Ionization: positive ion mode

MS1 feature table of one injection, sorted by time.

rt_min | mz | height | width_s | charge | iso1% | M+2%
9.78 | 102.020 | 1.1e1 | 4 | - | - | -
9.78 | 165.990 | 9.9e0 | 4 | - | - | -
9.79 | 113.969 | 4.9e1 | 10 | - | - | -
9.79 | 1179.560 | 2.6e1 | 6 | - | - | -
9.80 | 143.965 | 1.7e1 | 18 | - | - | -
9.81 | 186.957 | 4.0e1 | 7 | - | - | -
9.81 | 1179.809 | 2.6e1 | 5 | - | - | -
9.81 | 169.975 | 1.5e1 | 6 | - | - | -
9.82 | 117.967 | 1.1e1 | 5 | - | - | -
9.83 | 112.523 | 1.7e1 | 3 | - | - | -
9.83 | 241.876 | 1.2e1 | 4 | - | - | -
9.84 | 1191.281 | 2.0e1 | 6 | - | - | -
9.86 | 944.025 | 2.5e1 | 4 | - | - | -
9.86 | 953.821 | 1.4e1 | 4 | - | - | -
9.87 | 143.968 | 2.0e1 | 6 | - | - | -
9.87 | 183.080 | 1.7e1 | 2 | - | - | -
9.88 | 159.965 | 1.4e1 | 4 | - | - | -
9.89 | 1179.295 | 4.0e1 | 5 | - | - | -
9.89 | 1179.023 | 3.1e1 | 7 | - | - | -
9.89 | 943.831 | 1.9e1 | 5 | - | - | -
9.89 | 1191.803 | 1.4e1 | 6 | - | - | -
9.89 | 114.974 | 1.3e1 | 2 | - | - | -
9.89 | 112.967 | 1.3e1 | 5 | - | - | -
9.89 | 1180.279 | 1.1e1 | 5 | - | - | -
9.89 | 111.524 | 1.9e1 | 19 | - | - | -
9.89 | 1191.032 | 1.8e1 | 5 | 2 | 150 | -
9.90 | 953.014 | 2.3e1 | 4 | - | - | -
9.90 | 139.987 | 2.3e1 | 3 | - | - | -
9.90 | 1183.267 | 1.2e1 | 4 | - | - | -
9.91 | 953.226 | 2.4e1 | 6 | - | - | -
9.91 | 113.018 | 1.4e1 | 7 | - | - | -
9.91 | 258.870 | 1.0e1 | 4 | - | - | -
9.92 | 953.622 | 1.6e1 | 6 | - | - | -
9.92 | 140.999 | 1.0e1 | 4 | - | - | -
9.94 | 1191.767 | 1.3e1 | 4 | - | - | -
9.94 | 183.083 | 2.6e1 | 7 | - | - | -
9.95 | 110.023 | 3.1e1 | 43 | - | - | -
9.95 | 156.988 | 1.0e1 | 4 | - | - | -
9.96 | 100.512 | 2.4e1 | 28 | - | - | -
9.97 | 128.955 | 4.5e1 | 37 | - | - | -
9.99 | 110.022 | 2.8e1 | 7 | - | - | -
9.99 | 460.245 | 2.3e1 | 8 | - | - | -
9.99 | 111.988 | 1.6e1 | 6 | - | - | -
9.99 | 283.199 | 1.0e1 | 5 | - | - | -
9.99 | 141.966 | 4.7e1 | 9 | - | - | -
10.00 | 415.190 | 3.0e1 | 9 | - | - | -
10.02 | 446.222 | 2.3e1 | 9 | - | - | -
10.03 | 130.014 | 1.4e1 | 4 | - | - | -
10.03 | 101.078 | 1.1e1 | 7 | - | - | -
10.04 | 171.995 | 1.2e1 | 3 | - | - | -
10.04 | 113.021 | 1.1e1 | 10 | - | - | -
10.05 | 158.006 | 3.0e1 | 9 | - | - | -
10.06 | 387.178 | 9.8e0 | 5 | - | - | -
10.07 | 130.010 | 1.6e1 | 3 | - | - | -
10.11 | 113.969 | 5.1e1 | 61 | - | - | -
10.11 | 130.018 | 1.3e1 | 5 | - | - | -
10.11 | 112.521 | 1.1e1 | 4 | - | - | -
10.14 | 154.991 | 1.6e1 | 3 | - | - | -
10.15 | 141.962 | 4.1e1 | 6 | - | - | -
10.15 | 158.003 | 3.0e1 | 3 | - | - | -
10.15 | 100.514 | 2.5e1 | 15 | - | - | -
10.16 | 346.284 | 3.6e1 | 5 | - | - | -
10.16 | 460.239 | 2.5e1 | 8 | - | - | -
10.16 | 139.987 | 2.1e1 | 3 | - | - | -
10.17 | 338.230 | 1.8e1 | 7 | - | - | -
10.18 | 186.959 | 4.0e1 | 15 | - | - | -
10.18 | 346.279 | 3.2e1 | 3 | - | - | -
10.18 | 184.982 | 2.2e1 | 4 | - | - | -
10.19 | 130.012 | 1.7e1 | 6 | - | - | -
10.19 | 159.968 | 1.0e1 | 5 | - | - | -
10.20 | 115.969 | 2.3e1 | 30 | - | - | -
10.20 | 381.245 | 1.8e1 | 5 | - | - | -
10.21 | 135.123 | 1.1e1 | 5 | - | - | -
10.22 | 141.965 | 3.9e1 | 3 | - | - | -
10.22 | 335.245 | 2.2e1 | 5 | - | - | -
10.23 | 701.298 | 2.6e1 | 8 | - | - | -
10.23 | 677.323 | 1.6e1 | 5 | - | - | -
10.24 | 191.178 | 1.1e1 | 7 | - | - | -
10.25 | 730.233 | 4.1e1 | 9 | - | - | -
10.25 | 128.952 | 3.3e1 | 7 | - | - | -
10.25 | 113.017 | 1.3e1 | 7 | - | - | -
10.26 | 368.627 | 1.0e1 | 5 | - | - | -
10.27 | 366.131 | 2.0e1 | 4 | - | - | -
10.27 | 731.236 | 2.8e1 | 8 | - | - | -
10.27 | 135.119 | 1.7e1 | 3 | - | - | -
10.28 | 659.311 | 5.6e1 | 9 | - | - | -
10.28 | 141.001 | 1.1e1 | 12 | - | - | -
10.28 | 101.076 | 1.1e1 | 3 | - | - | -
10.28 | 156.993 | 9.9e0 | 6 | - | - | -
10.29 | 100.514 | 2.6e1 | 17 | - | - | -
10.29 | 241.884 | 1.7e1 | 2 | - | - | -
10.30 | 130.017 | 1.9e1 | 5 | - | - | -
10.30 | 143.961 | 1.5e1 | 6 | - | - | -
10.30 | 571.202 | 1.3e1 | 3 | - | - | -
10.32 | 695.352 | 3.0e1 | 7 | - | - | -
10.32 | 184.979 | 1.9e1 | 5 | - | - | -
10.32 | 477.258 | 1.4e1 | 3 | - | - | -
10.32 | 169.976 | 1.2e1 | 7 | - | - | -
10.32 | 110.023 | 3.2e1 | 23 | - | - | -
10.33 | 335.250 | 3.0e1 | 5 | - | - | -
10.35 | 141.966 | 4.5e1 | 11 | - | - | -
10.35 | 130.012 | 1.6e1 | 13 | - | - | -
10.36 | 128.956 | 3.6e1 | 5 | - | - | -
10.37 | 158.004 | 2.9e1 | 21 | - | - | -
10.37 | 367.633 | 1.5e1 | 7 | - | - | -
10.37 | 515.288 | 1.4e1 | 3 | - | - | -
10.38 | 113.016 | 1.3e1 | 2 | - | - | -
10.38 | 1210.040 | 1.0e1 | 9 | - | - | -
10.41 | 111.527 | 1.5e1 | 5 | - | - | -
10.42 | 111.523 | 2.4e1 | 22 | - | - | -
10.42 | 115.967 | 1.8e1 | 5 | - | - | -
10.42 | 111.988 | 1.6e1 | 2 | - | - | -
10.42 | 144.986 | 9.8e0 | 3 | - | - | -
10.43 | 368.126 | 3.3e1 | 5 | - | - | -
10.43 | 156.989 | 1.2e1 | 3 | - | - | -
10.43 | 728.236 | 1.0e1 | 4 | - | - | -
10.44 | 677.328 | 3.2e1 | 9 | - | - | -
10.44 | 130.974 | 2.7e1 | 4 | - | - | -
10.45 | 366.133 | 3.7e1 | 10 | - | - | -
10.45 | 704.280 | 2.9e1 | 4 | - | - | -
10.45 | 734.236 | 1.0e1 | 5 | - | - | -
10.46 | 705.288 | 4.6e1 | 7 | - | - | -
10.46 | 707.277 | 1.8e1 | 3 | - | - | -
10.47 | 335.243 | 6.0e1 | 4 | - | - | -
10.47 | 184.985 | 2.3e1 | 6 | - | - | -
10.47 | 728.249 | 1.4e1 | 5 | - | - | -
10.48 | 130.971 | 3.6e1 | 47 | - | - | -
10.48 | 702.288 | 3.0e1 | 7 | - | - | -
10.48 | 243.198 | 2.5e1 | 5 | - | - | -
10.48 | 309.201 | 1.4e1 | 5 | - | - | -
10.49 | 704.800 | 1.9e1 | 4 | - | - | -
10.49 | 569.195 | 1.5e1 | 4 | - | - | -
10.49 | 390.309 | 1.1e1 | 4 | - | - | -
10.49 | 309.193 | 1.0e1 | 6 | - | - | -
10.50 | 141.961 | 4.4e1 | 5 | 1 | 14 | -
10.50 | 112.963 | 1.4e1 | 6 | - | - | -
10.51 | 358.138 | 1.1e1 | 3 | - | - | -
10.51 | 169.983 | 1.0e1 | 4 | - | - | -
10.52 | 336.251 | 1.6e1 | 3 | - | - | -
10.52 | 706.800 | 1.2e1 | 6 | - | - | -
10.53 | 154.992 | 1.4e1 | 7 | - | - | -
10.54 | 705.278 | 3.8e1 | 8 | - | - | -
10.54 | 143.962 | 1.7e1 | 6 | - | - | -
10.54 | 571.203 | 1.5e1 | 7 | - | - | -
10.54 | 733.237 | 2.6e1 | 10 | - | - | -
10.54 | 1222.061 | 1.3e1 | 2 | - | - | -
10.54 | 181.117 | 1.0e1 | 7 | - | - | -
10.55 | 366.127 | 2.5e1 | 4 | - | - | -
10.55 | 1209.537 | 1.2e1 | 5 | - | - | -
10.56 | 659.317 | 3.3e1 | 12 | - | - | -
10.56 | 110.025 | 2.8e1 | 4 | - | - | -
10.56 | 355.269 | 2.0e1 | 3 | - | - | -
10.57 | 111.527 | 1.9e1 | 5 | - | - | -
10.59 | 705.291 | 4.1e1 | 4 | - | - | -
10.59 | 704.282 | 2.6e1 | 6 | - | - | -
10.59 | 169.974 | 1.4e1 | 7 | - | - | -
10.59 | 521.218 | 1.0e1 | 5 | - | - | -
10.60 | 115.971 | 2.3e1 | 9 | - | - | -
10.60 | 540.258 | 1.7e1 | 3 | - | - | -
10.60 | 978.018 | 1.0e1 | 4 | - | - | -
10.60 | 112.520 | 1.6e1 | 6 | - | - | -
10.62 | 158.008 | 2.7e1 | 5 | - | - | -
10.62 | 498.282 | 2.5e1 | 8 | - | - | -
10.62 | 1209.770 | 1.3e1 | 4 | - | - | -
10.63 | 279.218 | 1.1e1 | 4 | - | - | -
10.64 | 702.293 | 3.0e1 | 8 | - | - | -
10.65 | 368.631 | 1.3e1 | 4 | - | - | -
10.65 | 110.021 | 2.2e1 | 2 | - | - | -
10.65 | 704.776 | 2.1e1 | 8 | - | - | -
10.65 | 143.958 | 1.6e1 | 5 | - | - | -
10.66 | 139.992 | 2.5e1 | 9 | - | - | -
10.66 | 111.989 | 2.1e1 | 11 | - | - | -
10.66 | 113.019 | 1.6e1 | 7 | - | - | -
10.66 | 309.196 | 1.6e1 | 7 | - | - | -
10.66 | 779.247 | 1.1e1 | 3 | - | - | -
10.67 | 367.628 | 2.5e1 | 8 | - | - | -
10.67 | 262.215 | 2.1e1 | 6 | - | - | -
10.67 | 130.014 | 1.4e1 | 10 | - | - | -
10.67 | 708.360 | 1.3e1 | 3 | - | - | -
10.67 | 112.518 | 1.2e1 | 9 | - | - | -
10.68 | 452.212 | 1.1e1 | 6 | - | - | -
10.69 | 705.277 | 4.3e1 | 4 | - | - | -
10.69 | 704.275 | 4.2e1 | 6 | - | - | -
10.69 | 110.024 | 3.2e1 | 10 | - | - | -
10.69 | 492.238 | 2.0e1 | 3 | - | - | -
10.69 | 577.244 | 1.0e1 | 3 | - | - | -
10.70 | 128.955 | 2.9e1 | 6 | - | - | -
10.70 | 673.250 | 2.1e1 | 7 | - | - | -
10.70 | 184.985 | 1.6e1 | 4 | - | - | -
10.70 | 1376.598 | 1.2e1 | 3 | - | - | -
10.71 | 335.246 | 6.1e1 | 8 | - | - | -
10.71 | 115.971 | 2.3e1 | 5 | - | - | -
10.71 | 677.327 | 2.8e1 | 8 | - | - | -
10.71 | 336.254 | 1.8e1 | 4 | - | - | -
10.72 | 368.130 | 3.2e1 | 4 | - | - | -
10.74 | 477.256 | 6.2e1 | 14 | - | - | -
10.74 | 141.961 | 3.7e1 | 10 | - | - | -
10.75 | 111.523 | 2.1e1 | 11 | - | - | -
10.76 | 186.959 | 2.6e1 | 6 | - | - | -
10.76 | 128.957 | 3.5e1 | 14 | - | - | -
